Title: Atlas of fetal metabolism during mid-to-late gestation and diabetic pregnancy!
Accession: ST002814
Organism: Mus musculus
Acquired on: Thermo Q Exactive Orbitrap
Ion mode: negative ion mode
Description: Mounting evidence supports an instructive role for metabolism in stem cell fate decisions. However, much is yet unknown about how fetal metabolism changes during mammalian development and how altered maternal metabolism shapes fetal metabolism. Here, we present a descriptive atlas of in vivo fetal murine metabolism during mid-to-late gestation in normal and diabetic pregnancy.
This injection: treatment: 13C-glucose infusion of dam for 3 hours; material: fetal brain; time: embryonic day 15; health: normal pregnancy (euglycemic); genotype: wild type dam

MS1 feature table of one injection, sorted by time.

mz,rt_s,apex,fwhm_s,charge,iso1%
335.8822,1073,3.4e4,17,-,-
352.8932,1073,3.0e4,52,-,-
448.8360,1073,3.0e4,21,-,-
368.8671,1073,2.8e4,17,-,-
426.8542,1073,2.7e4,38,-,-
429.8368,1073,2.6e4,10,-,-
382.8642,1073,2.3e4,28,-,-
482.8243,1073,2.2e4,41,-,-
417.9747,1073,2.1e4,27,-,-
176.9347,1073,1.7e4,276,-,-
250.9199,1077,5.4e4,20,-,-
394.8491,1077,4.2e4,27,-,-
418.8655,1077,3.9e4,17,-,-
388.8639,1077,3.6e4,17,-,-
318.8873,1077,3.4e4,17,-,-
421.8497,1077,3.1e4,14,-,-
320.9024,1077,2.9e4,27,-,-
338.8840,1077,2.8e4,14,-,-
370.8716,1077,2.8e4,24,-,-
434.8411,1077,2.8e4,31,-,-
474.8314,1077,2.7e4,14,-,-
378.8725,1077,2.4e4,21,-,-
239.9288,1077,1.9e4,20,-,-
500.8121,1077,1.8e4,21,-,-
454.8387,1077,1.8e4,27,-,-
532.8186,1077,1.5e4,17,-,-
258.9086,1077,1.4e4,17,-,-
372.8924,1080,8.3e4,34,-,-
291.8946,1080,6.9e4,20,-,-
332.9002,1080,6.3e4,37,-,-
344.8762,1080,6.2e4,20,-,-
438.8640,1080,6.0e4,27,-,-
389.8700,1080,5.6e4,14,-,-
336.8877,1080,5.5e4,17,-,-
417.8545,1080,5.3e4,27,-,-
364.8720,1080,5.2e4,27,-,-
311.8903,1080,5.1e4,20,-,-
303.9017,1080,5.1e4,20,-,-
306.9210,1080,3.7e4,37,-,-
424.8521,1080,3.0e4,14,-,-
283.9057,1080,3.0e4,14,-,-
292.9083,1080,2.8e4,48,-,-
416.8632,1080,2.8e4,17,-,-
432.8566,1080,2.7e4,34,-,-
555.8100,1080,2.6e4,13,-,-
330.8961,1080,2.5e4,17,-,-
436.8436,1080,2.4e4,17,-,-
313.9018,1080,2.1e4,34,-,-
363.8819,1080,2.0e4,17,-,-
434.8550,1080,1.6e4,20,-,-
238.9124,1080,1.6e4,27,-,-
589.9098,1080,1.4e4,14,-,-
373.8843,1083,6.9e4,20,-,-
409.8661,1083,6.7e4,20,-,-
356.8841,1083,6.7e4,20,-,-
366.8845,1083,5.8e4,34,-,-
397.8580,1083,4.7e4,30,-,-
442.8512,1083,4.7e4,20,-,-
419.8655,1083,4.5e4,27,-,-
462.8480,1083,4.5e4,27,-,-
495.8337,1083,4.4e4,24,-,-
556.8041,1083,4.3e4,20,-,-
384.8750,1083,4.3e4,27,-,-
333.8976,1083,4.2e4,27,-,-
523.8187,1083,4.1e4,27,-,-
478.8562,1083,4.0e4,27,-,-
515.8300,1083,3.7e4,27,-,-
548.8153,1083,3.6e4,24,-,-
503.8226,1083,3.4e4,27,-,-
346.8873,1083,3.0e4,34,-,-
406.8693,1083,2.3e4,24,-,-
566.8029,1083,2.2e4,34,-,-
210.0796,1083,1.9e4,20,-,-
505.8330,1087,6.1e4,27,-,-
558.8150,1087,4.9e4,24,-,-
452.8511,1087,4.7e4,24,-,-
399.8693,1087,4.1e4,27,-,-
485.8373,1087,3.6e4,24,-,-
386.8799,1087,3.6e4,27,-,-
591.8011,1087,3.4e4,20,-,-
472.8482,1087,2.9e4,20,-,-
576.8012,1087,2.4e4,14,-,-
184.9892,1087,1.9e4,45,-,-
578.8130,1087,1.7e4,13,-,-
672.7678,1087,1.6e4,24,-,-
546.8232,1090,1.8e5,31,-,-
484.8492,1090,1.4e5,31,-,-
182.9352,1090,1.0e5,113,-,-
314.8992,1090,8.3e4,31,-,-
348.3866,1090,6.7e4,31,2,68
122.9494,1090,5.9e4,20,-,-
652.7886,1090,5.0e4,20,-,-
538.8191,1090,4.8e4,27,-,-
866.7128,1090,4.7e4,17,-,-
643.7950,1090,4.3e4,24,-,-
590.8136,1090,4.1e4,20,-,-
644.7826,1090,3.3e4,17,-,-
758.7485,1090,3.2e4,20,-,-
184.9321,1090,3.1e4,51,-,-
184.9534,1090,2.9e4,17,-,-
788.7355,1090,2.4e4,14,-,-
683.7684,1090,2.1e4,17,-,-
439.8620,1090,1.9e4,20,-,-
716.7537,1090,1.8e4,14,-,-
579.8083,1094,2.2e5,24,1,13
101.0105,1094,2.2e5,17,-,-
685.7720,1094,2.0e5,20,1,21
100.9730,1094,1.6e5,10,-,-
738.7543,1094,1.4e5,24,-,-
654.7855,1094,1.4e5,27,-,-
183.0297,1094,1.4e5,14,-,-
123.0017,1094,1.4e5,17,-,-
771.7411,1094,1.3e5,20,1,24
182.9879,1094,1.2e5,89,-,-
378.8849,1094,1.0e5,31,-,-
100.9937,1094,9.5e4,17,-,-
601.8023,1094,8.8e4,24,-,-
844.7203,1094,8.5e4,20,-,-
526.8258,1094,8.4e4,24,-,-
908.7049,1094,8.2e4,24,-,-
683.4376,1094,7.9e4,17,-,-
368.3827,1094,7.5e4,27,2,65
122.9614,1094,7.3e4,27,-,-
696.7753,1094,7.0e4,20,-,-
802.7394,1094,6.7e4,20,-,-
100.9964,1094,6.6e4,34,-,-
189.0081,1094,6.4e4,21,-,-
983.6684,1094,5.9e4,17,-,-
897.7029,1094,5.8e4,20,-,-
707.7671,1094,5.5e4,24,-,-
666.2788,1094,5.4e4,20,2,81
760.7502,1094,5.2e4,20,-,-
749.7587,1094,5.0e4,20,-,-
450.8405,1094,4.7e4,27,-,-
167.0125,1094,4.4e4,21,-,-
873.3781,1094,4.3e4,14,-,-
719.2610,1094,4.1e4,17,2,63
100.9982,1094,4.1e4,34,-,-
343.8955,1094,3.9e4,31,-,-
950.6852,1094,3.8e4,17,-,-
767.4115,1094,3.7e4,17,-,-
141.0208,1094,3.7e4,21,-,-
694.7590,1094,3.4e4,24,-,-
101.9794,1094,3.4e4,44,-,-
611.7976,1094,3.4e4,17,-,-
655.2862,1094,2.9e4,14,-,-
800.7287,1094,2.8e4,20,-,-
228.8920,1094,2.6e4,17,-,-
144.9545,1094,2.5e4,24,-,-
739.2584,1094,2.5e4,14,-,-
293.9191,1094,1.9e4,31,-,-
117.0543,1094,1.7e4,537,-,-
200.9562,1097,1.9e5,51,-,-
632.7896,1097,1.6e5,20,1,18
122.9804,1097,1.4e5,21,-,-
277.9240,1097,1.2e5,34,-,-
266.9286,1097,9.9e4,55,-,-
791.7373,1097,9.6e4,20,-,-
268.9238,1097,9.5e4,31,-,-
182.9555,1097,8.9e4,204,-,-
401.3686,1097,8.8e4,27,-,-
237.9313,1097,7.4e4,24,-,-
754.0807,1097,6.5e4,17,-,-
178.9742,1097,6.4e4,37,-,-
356.9030,1097,6.4e4,34,-,-
877.7044,1097,6.1e4,17,1,46
124.0002,1097,5.6e4,31,-,-
122.9699,1097,5.4e4,24,-,-
789.4013,1097,5.1e4,17,-,-
613.2960,1097,5.1e4,20,2,112
187.9541,1097,5.0e4,24,-,-
732.0900,1097,4.9e4,20,-,-
188.9088,1097,4.8e4,21,-,-
253.9265,1097,4.2e4,24,-,-
165.9720,1097,4.2e4,27,-,-
560.3143,1097,4.2e4,20,2,66
81.9896,1097,4.0e4,34,-,-
440.8846,1097,3.9e4,27,-,-
204.9696,1097,3.6e4,14,-,-
580.3100,1097,3.6e4,17,2,80
164.9769,1097,3.5e4,28,-,-
813.7315,1097,3.5e4,20,-,-
166.9318,1097,3.4e4,24,-,-
184.9383,1097,3.0e4,24,-,-
122.9723,1097,3.0e4,24,-,-
84.9893,1097,2.8e4,27,-,-
664.7788,1097,2.8e4,20,-,-
686.2746,1097,2.8e4,20,-,-
140.9578,1097,2.7e4,24,-,-
389.8762,1097,2.6e4,14,-,-
250.9390,1097,2.5e4,17,-,-
168.9717,1097,2.3e4,21,-,-
769.7683,1097,2.3e4,14,-,-
821.7160,1097,2.1e4,17,-,-
864.7133,1097,2.1e4,20,-,-
732.7547,1097,2.0e4,24,-,-
919.6918,1097,1.7e4,20,-,-
970.6774,1097,1.6e4,17,-,-
96.9868,1100,2.4e5,24,-,-
100.9950,1100,2.0e5,24,-,-
100.9571,1100,1.8e5,21,-,-
100.0002,1100,1.7e5,34,-,-
134.9841,1100,1.6e5,41,-,-
100.9723,1100,1.5e5,27,-,-
100.9876,1100,1.0e5,34,-,-
182.8976,1100,1.0e5,103,-,-
453.8489,1100,8.8e4,27,-,-
160.9634,1100,7.9e4,38,-,-
82.9733,1100,6.1e4,38,-,-
100.9909,1100,5.5e4,14,-,-
147.9614,1100,5.4e4,27,-,-
100.9696,1100,5.1e4,20,-,-
246.9417,1100,5.0e4,24,-,-
662.7716,1100,4.3e4,27,-,-
183.0264,1100,4.2e4,24,-,-
609.7877,1100,4.0e4,31,-,-
852.7104,1100,3.6e4,20,-,-
228.9680,1100,3.6e4,17,-,-
182.9800,1100,3.5e4,103,-,-
768.7347,1100,3.2e4,20,-,-
704.7639,1100,3.2e4,17,-,-
99.0413,1100,3.1e4,34,-,-
144.9927,1100,3.0e4,24,-,-
295.4046,1100,2.8e4,27,-,-
114.9999,1100,2.7e4,41,-,-
142.0496,1100,2.2e4,55,-,-
724.7701,1100,2.2e4,14,-,-
241.2165,1100,2.1e4,51,-,-
825.2244,1100,1.8e4,17,-,-
131.9664,1100,1.6e4,17,-,-
840.6971,1104,1.2e5,14,-,-
122.9812,1104,1.0e5,21,-,-
620.7819,1104,9.5e4,17,-,-
673.7637,1104,8.2e4,14,-,-
946.6609,1104,8.0e4,14,-,-
726.7463,1104,7.3e4,14,-,-
587.7947,1104,7.1e4,17,-,-
746.7453,1104,7.1e4,24,-,-
100.9800,1104,7.0e4,20,-,-
567.7993,1104,6.7e4,17,-,-
779.7286,1104,5.1e4,14,-,-
693.7592,1104,4.8e4,21,-,-
143.0312,1104,4.4e4,34,-,-
461.8358,1104,4.2e4,17,-,-
100.9773,1104,4.1e4,20,-,-
184.9935,1104,3.6e4,21,-,-
182.9454,1104,2.7e4,55,-,-
103.0135,1104,1.8e4,327,-,-
355.8719,1107,2.1e5,17,-,-
628.7688,1107,1.9e5,17,-,-
375.8680,1107,1.8e5,14,-,-
456.8332,1107,1.7e5,14,-,-
522.8045,1107,1.5e5,14,-,-
562.7971,1107,8.4e4,14,-,-
500.8230,1107,7.7e4,14,-,-
123.0032,1107,6.3e4,28,-,-
109.0393,1107,2.5e4,34,-,-
288.8950,1111,1.9e5,17,-,-
538.7785,1111,1.2e5,14,-,-
101.0116,1111,1.1e5,38,-,-
100.9729,1111,9.7e4,31,-,-
246.9032,1111,6.8e4,17,-,-
372.8770,1111,4.0e4,14,-,-
312.8745,1111,3.8e4,17,-,-
328.8872,1111,3.6e4,17,-,-
166.0649,1111,1.9e4,72,-,-
448.7886,1114,2.2e5,17,-,-
222.9229,1114,9.9e4,41,-,-
178.9329,1114,7.9e4,38,-,-
187.9332,1114,7.1e4,28,-,-
328.8484,1114,5.5e4,14,-,-
388.8511,1114,5.4e4,14,-,-
266.9130,1114,4.3e4,21,-,-
282.9024,1114,2.7e4,17,-,-
304.8688,1118,2.4e5,27,-,-
464.7622,1118,2.0e5,17,-,-
382.8171,1118,1.8e5,17,-,-
116.9420,1118,1.3e5,41,-,-
262.8773,1118,1.2e5,31,-,-
586.7002,1118,6.8e4,10,-,-
426.8067,1118,6.1e4,17,-,-
216.9299,1118,5.7e4,38,-,-
72.9602,1118,4.1e4,31,-,-
162.9048,1118,1.7e4,31,-,-
204.8795,1118,1.6e4,20,-,-
398.7909,1121,1.6e5,31,-,-
442.7808,1121,1.3e5,31,-,-
404.8247,1121,1.1e5,34,-,-
344.8223,1121,8.8e4,34,-,-
244.9310,1121,8.5e4,41,-,-
564.7187,1121,6.8e4,14,-,-
542.7364,1121,5.4e4,27,-,-
504.7807,1121,5.2e4,27,-,-
466.7602,1121,5.0e4,21,-,-
306.8668,1121,3.8e4,27,-,-
602.6739,1121,3.7e4,14,-,-
520.7279,1121,3.3e4,24,-,-
360.8352,1121,3.3e4,24,-,-
444.7787,1121,3.2e4,27,-,-
182.9032,1121,2.8e4,31,-,-
269.8796,1121,2.7e4,24,-,-
480.7362,1124,1.7e5,34,-,-
72.9846,1124,1.0e5,24,-,-
161.9562,1124,1.0e5,41,-,-
160.9276,1124,7.7e4,24,-,-
160.9403,1124,7.5e4,20,-,-
580.6928,1124,7.3e4,45,-,-
158.9489,1124,6.4e4,34,-,-
116.9402,1124,6.0e4,14,-,-
482.7344,1124,5.6e4,34,-,-
400.7889,1124,4.7e4,31,-,-
220.9743,1124,3.9e4,24,-,-
184.9868,1124,3.6e4,99,-,-
680.6479,1124,3.6e4,48,-,-
185.0267,1124,3.6e4,34,-,-
718.6036,1124,3.3e4,41,-,-
95.0040,1124,2.4e4,89,-,-
544.7344,1124,2.1e4,17,-,-
160.8931,1128,1.1e5,14,-,-
72.9748,1128,1.0e5,27,-,-
72.9515,1128,9.5e4,14,-,-
182.9909,1128,9.5e4,65,-,-
558.7103,1128,8.8e4,48,1,32
285.8533,1128,8.4e4,27,-,-
301.8273,1128,7.8e4,31,-,-
98.9471,1128,7.7e4,17,-,-
236.8988,1128,6.3e4,27,-,-
236.7650,1128,6.0e4,31,-,-
203.9072,1128,5.8e4,27,-,-
154.9347,1128,5.6e4,27,-,-
284.8848,1128,5.2e4,27,-,-
100.9632,1128,5.2e4,34,-,-
376.8093,1128,5.0e4,24,-,-
154.9074,1128,4.4e4,28,-,-
138.8961,1128,4.1e4,20,-,-
119.0003,1128,4.1e4,34,-,-
660.6647,1128,3.6e4,41,-,-
150.9457,1128,3.4e4,38,-,-
406.8226,1128,2.7e4,24,-,-
240.8951,1128,2.6e4,24,-,-
365.9658,1128,2.6e4,31,-,-
536.7014,1128,2.5e4,17,-,-
194.9357,1128,2.3e4,41,-,-
139.9918,1128,2.1e4,27,-,-
278.8770,1128,1.6e4,17,-,-
116.9537,1131,2.1e5,27,-,-
458.7548,1131,2.0e5,34,-,-
242.8943,1131,1.9e5,27,-,-
414.7648,1131,1.8e5,34,-,-
116.9544,1131,1.8e5,41,-,-
238.8969,1131,1.7e5,27,-,-
256.8692,1131,1.6e5,24,-,-
382.8430,1131,1.3e5,27,-,-
160.9250,1131,1.2e5,28,-,-
232.9043,1131,1.2e5,34,-,-
72.9618,1131,1.1e5,20,-,-
161.0017,1131,1.0e5,24,-,-
116.9745,1131,9.9e4,45,-,-
116.9523,1131,9.1e4,31,-,-
160.9413,1131,8.9e4,27,-,-
198.8730,1131,8.8e4,20,-,-
156.9382,1131,8.5e4,83,-,-
202.9389,1131,8.5e4,41,-,-
159.0051,1131,8.2e4,34,-,-
460.7527,1131,7.9e4,31,-,-
636.6845,1131,7.8e4,52,-,-
498.7083,1131,7.6e4,41,-,-
202.9169,1131,7.4e4,58,-,-
236.8192,1131,7.3e4,17,-,-
416.7625,1131,7.1e4,31,-,-
198.9779,1131,7.0e4,27,-,-
182.8952,1131,6.4e4,38,-,-
392.7832,1131,6.3e4,24,-,-
202.9004,1131,6.0e4,27,-,-
176.9377,1131,5.4e4,41,-,-
138.9216,1131,4.9e4,34,-,-
196.9248,1131,4.7e4,31,-,-
179.9095,1131,4.5e4,24,-,-
115.0152,1131,4.5e4,38,-,-
97.9635,1131,3.8e4,31,-,-
160.9200,1131,3.6e4,28,-,-
114.9788,1131,3.5e4,38,-,-
642.6922,1131,3.4e4,45,-,-
280.8494,1131,3.4e4,24,-,-
141.9534,1131,3.2e4,38,-,-
210.8808,1131,3.2e4,17,-,-
74.9725,1131,3.1e4,27,-,-
72.9766,1131,3.0e4,38,-,-
138.9820,1131,3.0e4,48,-,-
384.8409,1131,2.9e4,27,-,-
224.8825,1131,2.7e4,20,-,-
758.6215,1131,2.7e4,34,-,-
160.9348,1131,2.7e4,31,-,-
508.7317,1131,2.6e4,38,-,-
118.9419,1131,2.4e4,28,-,-
95.9593,1131,2.3e4,31,-,-
118.9905,1131,2.2e4,24,-,-
125.9584,1131,2.2e4,72,-,-
94.9688,1131,2.1e4,106,-,-
222.0199,1131,2.1e4,93,-,-
